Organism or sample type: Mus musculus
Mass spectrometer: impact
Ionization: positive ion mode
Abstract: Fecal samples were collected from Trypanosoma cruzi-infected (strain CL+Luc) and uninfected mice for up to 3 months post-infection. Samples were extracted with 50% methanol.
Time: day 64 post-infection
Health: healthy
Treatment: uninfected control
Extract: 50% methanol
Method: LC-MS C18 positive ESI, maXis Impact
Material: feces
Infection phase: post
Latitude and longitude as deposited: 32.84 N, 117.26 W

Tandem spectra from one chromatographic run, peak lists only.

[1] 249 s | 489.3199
mz = 70.0713 86.1019 87.1050 116.0757 120.0855 121.0884 199.1839 229.1583 230.1611 233.1685 234.1719 261.1635 262.1660 263.1433 487.3515
I = 34 385 26 260 618 52 43 253 37 999 194 441 77 29 30

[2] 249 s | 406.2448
mz = 86.1023 100.0812 112.1171 120.0854 124.1164 126.1326 127.0913 136.0801 141.1429 166.0913 169.1377 170.1391 213.1635 214.1672 241.1586 279.1740 307.1472 361.1548
I = 339 211 355 144 60 148 97 87 58 69 728 85 999 119 73 73 60 57

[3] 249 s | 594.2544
mz = 126.0269 188.0961 208.0678 227.1464 229.1612 253.1617 263.1427 301.1791 317.2310 335.2394 336.2431 353.2501 460.2540 461.2569 462.2623 478.2637 479.2678 480.2665
I = 187 76 241 147 75 103 80 86 113 715 210 205 605 193 103 999 357 85

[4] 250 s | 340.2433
mz = 59.0590 86.1022 95.0898 103.0805 109.0709 110.0749 130.0700 131.0754 133.1038 136.0826 140.0742 147.1247 164.0757 166.0918 182.0866 185.0978 271.1528 273.1716
I = 106 155 80 310 107 92 301 999 91 254 118 95 77 95 218 92 189 234

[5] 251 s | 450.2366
mz = 70.0713 86.1018 116.0763 120.0855 121.0886 136.0799 142.0907 143.1229 159.0959 160.1021 170.0651 171.1192 186.1298 187.1499 213.1425 229.1583 263.1410 378.0984
I = 48 95 262 999 96 42 48 57 119 110 77 54 41 44 42 58 65 38

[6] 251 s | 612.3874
mz = 86.1016 143.1235 157.1379 185.1327 187.1483 215.1428 229.1588 242.1540 270.1852 272.1635 318.1802 337.2556 462.2690 463.2740 466.2332 480.2787 536.2389 536.2634
I = 108 90 325 183 130 223 580 210 94 397 100 270 999 243 105 228 96 106

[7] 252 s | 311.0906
mz = 92.0550 93.0596 108.0494 110.0652 125.0626 127.0550 141.0579 154.0658 155.0729 156.0158 156.0813 157.0181 157.0837 173.0625 218.0265 230.0828 245.1065
I = 209 23 403 26 29 40 41 106 87 412 999 25 53 62 89 44 129

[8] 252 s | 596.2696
mz = 126.0266 159.1216 199.1517 208.0677 209.1360 213.1666 227.1469 227.1827 319.2449 335.2406 337.2553 338.2591 460.2537 462.2690 463.2720 464.2700 478.2643 480.2796
I = 153 44 50 132 49 59 132 49 135 62 477 130 49 999 298 77 81 85

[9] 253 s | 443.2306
mz = 117.0385 137.0651 145.0328 146.0363 149.0641 163.0910 177.0590 178.0620 179.0669 181.1006 248.1811 250.1468 251.1499 267.1737 268.1750
I = 52 54 390 42 35 25 999 128 20 32 29 143 30 194 24

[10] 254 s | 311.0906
mz = 92.0550 93.0595 108.0493 109.0523 110.0659 125.0637 127.0548 141.0579 154.0650 155.0729 156.0159 156.0816 157.0186 157.0838 173.0629 218.0266 230.0840 245.1075
I = 216 30 382 28 28 34 35 48 120 81 390 999 26 53 86 74 38 115

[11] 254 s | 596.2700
mz = 126.0268 159.1214 199.1523 208.0679 209.1369 213.1682 227.1466 227.1836 319.2448 320.2487 335.2405 337.2557 338.2591 462.2696 463.2726 464.2693 478.2648 480.2800
I = 146 36 53 127 60 57 113 46 142 41 36 464 120 999 285 81 42 77

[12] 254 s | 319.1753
mz = 83.0924 108.0866 120.0867 126.0949 132.0869 134.0647 136.0808 145.1069 148.0806 150.0952 166.0912 168.1079 176.0747 178.0907 194.0859 196.0993 233.1671 259.1494
I = 77 307 113 111 84 191 338 65 999 409 532 312 192 250 576 172 78 65
